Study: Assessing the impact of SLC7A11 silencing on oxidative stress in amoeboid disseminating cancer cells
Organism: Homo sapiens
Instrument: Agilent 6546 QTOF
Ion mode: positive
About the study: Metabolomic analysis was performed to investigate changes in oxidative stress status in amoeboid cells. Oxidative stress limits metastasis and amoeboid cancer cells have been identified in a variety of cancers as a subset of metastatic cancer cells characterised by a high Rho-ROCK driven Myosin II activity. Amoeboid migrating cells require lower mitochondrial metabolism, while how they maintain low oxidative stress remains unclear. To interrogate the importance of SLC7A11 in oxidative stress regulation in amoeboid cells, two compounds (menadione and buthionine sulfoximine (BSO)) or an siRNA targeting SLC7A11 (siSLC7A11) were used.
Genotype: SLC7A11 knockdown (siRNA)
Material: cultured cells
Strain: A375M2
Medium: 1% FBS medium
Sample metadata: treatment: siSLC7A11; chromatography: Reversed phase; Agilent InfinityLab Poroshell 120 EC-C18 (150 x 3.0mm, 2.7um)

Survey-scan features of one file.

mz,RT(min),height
869.509,18.28,6.3e3
121.028,18.28,6.1e3
525.287,18.28,6.0e3
119.085,18.28,5.7e3
453.369,18.28,5.6e3
401.343,18.28,5.2e3
484.371,18.29,7.3e3
483.196,18.29,6.9e3
581.253,18.29,5.4e3
568.336,18.29,5.1e3
339.176,18.31,2.6e4
590.318,18.31,6.6e3
1051.812,18.31,5.7e3
452.311,18.31,5.2e3
818.355,18.31,5.0e3
599.234,18.33,1.5e4
661.271,18.33,7.4e3
571.365,18.33,6.6e3
408.291,18.34,9.9e3
470.213,18.34,6.1e3
407.165,18.36,2.5e4
701.265,18.36,6.2e3
430.272,18.36,5.5e3
357.182,18.36,5.2e3
283.280,18.36,5.1e3
673.204,18.38,1.0e4
381.144,18.38,9.3e3
221.116,18.38,8.3e3
439.170,18.38,8.2e3
322.345,18.39,6.8e3
277.177,18.39,6.5e3
321.238,18.39,6.5e3
533.363,18.39,6.2e3
664.363,18.39,5.8e3
365.191,18.41,1.7e4
315.155,18.41,1.2e4
590.453,18.41,1.1e4
571.359,18.41,8.9e3
282.277,18.43,1.9e4
372.363,18.43,1.8e4
434.337,18.43,8.5e3
389.170,18.43,6.2e3
433.338,18.46,1.0e4
544.336,18.46,7.6e3
426.355,18.46,6.5e3
337.073,18.46,5.5e3
309.277,18.46,5.4e3
455.319,18.46,5.2e3
372.345,18.48,2.0e4
1051.794,18.48,1.6e4
653.358,18.48,1.6e4
539.243,18.48,8.5e3
566.318,18.48,7.7e3
502.324,18.48,7.0e3
1084.785,18.48,5.8e3
317.170,18.48,5.2e3
359.198,18.49,2.4e4
895.581,18.49,1.1e4
456.319,18.49,5.9e3
1067.788,18.51,2.0e4
397.156,18.51,1.2e4
480.342,18.51,7.3e3
511.248,18.51,5.9e3
429.185,18.51,5.3e3
388.386,18.51,5.1e3
556.386,18.51,5.1e3
324.360,18.53,6.0e3
340.186,18.53,5.8e3
609.332,18.54,2.0e4
223.110,18.54,1.8e4
326.636,18.56,1.1e4
568.337,18.56,6.2e3
145.064,18.56,6.2e3
524.271,18.56,5.1e3
345.182,18.58,1.1e4
326.657,18.58,1.1e4
326.679,18.58,9.7e3
590.317,18.58,9.6e3
326.699,18.58,7.6e3
326.724,18.58,7.1e3
326.768,18.58,6.6e3
495.218,18.61,7.7e3
1053.387,18.63,1.1e4
451.227,18.63,5.7e3
353.133,18.64,1.8e4
528.305,18.64,1.3e4
339.371,18.64,9.6e3
429.165,18.64,8.9e3
592.261,18.64,7.0e3
572.268,18.64,6.8e3
570.279,18.64,6.3e3
359.238,18.66,2.2e4
550.288,18.66,1.5e4
402.355,18.66,1.4e4
599.234,18.66,1.3e4
570.382,18.66,7.5e3
346.343,18.66,6.4e3
573.167,18.68,8.4e3
209.152,18.69,1.3e4
340.391,18.69,7.3e3
355.148,18.69,5.3e3
336.176,18.71,6.3e3
416.371,18.73,9.6e3
309.325,18.74,5.9e3
565.208,18.76,7.8e3
544.336,18.78,7.8e3
566.318,18.78,7.4e3
343.243,18.78,6.9e3
299.217,18.79,7.8e3
511.246,18.79,6.0e3
913.520,18.83,2.0e4
381.144,18.83,1.9e4
222.147,18.83,5.4e3
913.546,18.83,5.3e3
399.097,18.84,2.0e4
105.033,18.84,1.8e4
707.237,18.84,1.5e4
743.256,18.84,1.4e4
343.131,18.84,1.1e4
261.087,18.84,1.1e4
725.246,18.84,7.9e3
333.313,18.84,6.1e3
305.207,18.84,5.8e3
226.950,18.86,8.6e3
381.104,18.86,8.4e3
507.217,18.86,5.4e3
221.094,18.86,5.0e3
340.392,18.88,2.1e4
397.138,18.88,1.4e4
581.254,18.88,8.2e3
484.227,18.88,7.1e3
520.339,18.89,7.4e3
487.227,18.91,8.1e3
542.318,18.91,7.5e3
429.165,18.91,6.4e3
520.335,18.91,6.3e3
885.517,18.94,2.6e4
413.264,18.94,2.4e4
598.248,18.94,2.4e4
901.512,18.94,1.7e4
119.085,18.94,1.2e4
902.513,18.94,1.1e4
387.090,18.94,1.0e4
408.181,18.94,8.7e3
481.401,18.94,6.0e3
666.237,18.94,5.9e3
433.180,18.96,6.0e3
519.345,18.96,5.2e3
347.181,18.98,1.7e4
268.298,18.98,1.3e4
504.277,18.99,8.5e3
251.124,18.99,8.4e3
556.365,18.99,5.1e3
457.151,19.01,1.4e4
369.382,19.01,8.7e3
337.118,19.01,8.0e3
589.250,19.01,6.8e3
329.170,19.01,6.4e3
102.127,19.01,5.2e3
475.322,19.03,1.5e4
435.170,19.03,7.4e3
643.293,19.03,6.0e3
556.399,19.03,6.0e3
437.212,19.04,7.8e3
809.588,19.04,7.7e3
607.239,19.04,7.2e3
351.175,19.06,2.1e4
311.293,19.06,2.0e4
556.453,19.06,1.1e4
426.340,19.06,8.0e3
253.263,19.06,6.0e3
313.233,19.08,8.9e3
409.235,19.08,6.0e3
451.190,19.08,5.3e3
200.200,19.09,7.6e3
659.255,19.09,7.5e3
472.228,19.09,6.5e3
540.404,19.09,6.3e3
431.217,19.09,5.3e3
382.314,19.11,6.6e3
241.176,19.11,6.5e3
388.359,19.11,5.2e3
354.408,19.13,1.7e4
539.315,19.13,1.1e4
576.462,19.13,8.6e3
789.353,19.13,5.0e3
389.267,19.14,2.4e4
590.453,19.14,1.9e4
642.236,19.14,1.1e4
509.224,19.14,9.4e3
255.191,19.14,8.4e3
710.223,19.14,7.7e3
428.371,19.14,7.4e3
1081.543,19.14,6.0e3
1103.524,19.14,5.6e3
321.261,19.14,5.4e3
397.138,19.16,7.2e3
713.331,19.16,5.0e3
439.227,19.18,1.7e4
596.331,19.18,1.0e4
611.242,19.18,6.3e3
324.194,19.18,5.2e3
618.313,19.19,1.4e4
513.340,19.19,6.8e3
400.393,19.19,6.4e3
1054.796,19.19,5.4e3
592.334,19.21,8.5e3
199.110,19.21,5.8e3
465.243,19.24,1.3e4
363.176,19.26,6.9e3
353.191,19.26,5.9e3
636.358,19.26,5.7e3
497.218,19.28,1.1e4
245.152,19.28,8.7e3
409.217,19.28,5.7e3
843.363,19.29,9.9e3
383.159,19.31,6.7e3
444.401,19.33,5.3e3
273.147,19.34,2.4e4
185.131,19.34,8.1e3
157.100,19.34,7.4e3
621.373,19.34,5.6e3
837.340,19.34,5.5e3
655.298,19.34,5.3e3
243.134,19.36,2.1e4
305.173,19.36,1.4e4
881.532,19.36,1.2e4
679.278,19.36,9.2e3
367.107,19.36,7.8e3
131.048,19.36,5.3e3
530.319,19.38,5.7e3
504.303,19.39,2.0e4
526.285,19.39,1.1e4
343.129,19.39,6.8e3
482.321,19.41,2.0e4
143.085,19.41,1.8e4
231.136,19.41,8.4e3
793.312,19.41,7.2e3
219.173,19.41,6.0e3
199.111,19.43,2.0e4
413.191,19.43,8.5e3
128.061,19.43,8.2e3
259.131,19.43,7.2e3
521.203,19.43,5.7e3
633.248,19.43,5.5e3
291.192,19.43,5.3e3
508.336,19.43,5.1e3
389.394,19.44,1.6e4
227.105,19.44,1.4e4
435.196,19.44,8.2e3
589.251,19.44,8.1e3
171.116,19.44,7.6e3
129.069,19.44,5.6e3
749.288,19.44,5.1e3
600.264,19.46,2.5e4
594.314,19.46,2.2e4
572.331,19.46,1.7e4
677.368,19.46,1.1e4
505.307,19.46,7.8e3
564.335,19.48,1.6e4
584.485,19.48,1.5e4
415.281,19.48,1.4e4
415.206,19.48,1.1e4
668.252,19.48,6.2e3
535.239,19.48,5.9e3
419.202,19.49,9.7e3
495.297,19.49,6.5e3
477.207,19.49,6.4e3
189.126,19.51,1.1e4
493.238,19.53,2.5e4
916.776,19.53,5.6e3
249.183,19.54,2.2e4
533.413,19.54,5.2e3
352.244,19.56,2.4e4
562.318,19.56,7.3e3
270.277,19.56,5.6e3
270.241,19.56,5.6e3
318.238,19.58,7.6e3
837.339,19.58,6.3e3
457.275,19.59,1.0e4
556.272,19.61,9.7e3
793.315,19.61,5.6e3
251.142,19.61,5.5e3
889.543,19.61,5.1e3
361.344,19.61,5.1e3
315.134,19.63,2.6e4
235.131,19.63,2.5e4
471.290,19.63,1.2e4
577.201,19.63,9.2e3
435.196,19.64,1.8e4
575.331,19.64,1.2e4
595.239,19.64,8.6e3
175.111,19.64,6.9e3
367.147,19.64,6.3e3
277.178,19.66,1.8e4
179.105,19.66,9.4e3
209.152,19.66,6.5e3
454.290,19.68,2.5e4
367.164,19.68,9.2e3
845.518,19.68,7.1e3
780.546,19.68,6.1e3
575.213,19.68,6.0e3
927.384,19.68,5.8e3
476.272,19.69,2.5e4
498.254,19.69,1.1e4
773.358,19.69,6.4e3
460.412,19.71,8.9e3
841.348,19.71,6.4e3
345.183,19.71,5.3e3
381.144,19.73,2.5e4
365.113,19.73,1.4e4
801.491,19.73,1.1e4
571.219,19.73,8.4e3
665.557,19.74,9.6e3
499.222,19.74,7.3e3
558.271,19.74,7.1e3
679.331,19.76,9.8e3
723.295,19.76,6.7e3
887.391,19.76,5.5e3
757.466,19.78,2.1e4
701.311,19.78,1.0e4
1086.786,19.78,7.9e3
452.516,19.78,6.8e3
752.511,19.78,6.4e3
530.420,19.79,1.1e4
366.137,19.79,9.1e3
480.305,19.79,9.1e3
399.235,19.81,1.8e4
437.191,19.81,1.8e4
416.262,19.81,1.6e4
458.284,19.81,1.3e4
502.288,19.81,9.8e3
524.270,19.81,5.3e3
565.294,19.83,8.6e3
709.467,19.83,6.8e3
262.142,19.83,5.2e3
526.273,19.84,1.9e4
955.424,19.84,1.6e4
512.283,19.84,1.5e4
225.111,19.84,1.3e4
467.225,19.84,1.1e4
641.558,19.84,1.1e4
708.484,19.84,7.0e3
680.300,19.84,5.8e3
1099.561,19.86,6.6e3
281.220,19.86,5.4e3
697.683,19.86,5.2e3
293.173,19.88,1.7e4
565.229,19.88,1.6e4
664.458,19.88,1.1e4
665.441,19.88,7.8e3
315.155,19.88,5.8e3
237.110,19.88,5.3e3
519.410,19.89,1.3e4
480.401,19.89,1.0e4
593.290,19.91,1.9e4
321.239,19.91,7.5e3
399.249,19.91,7.0e3
620.435,19.93,1.2e4
511.191,19.94,1.7e4
691.325,19.94,1.1e4
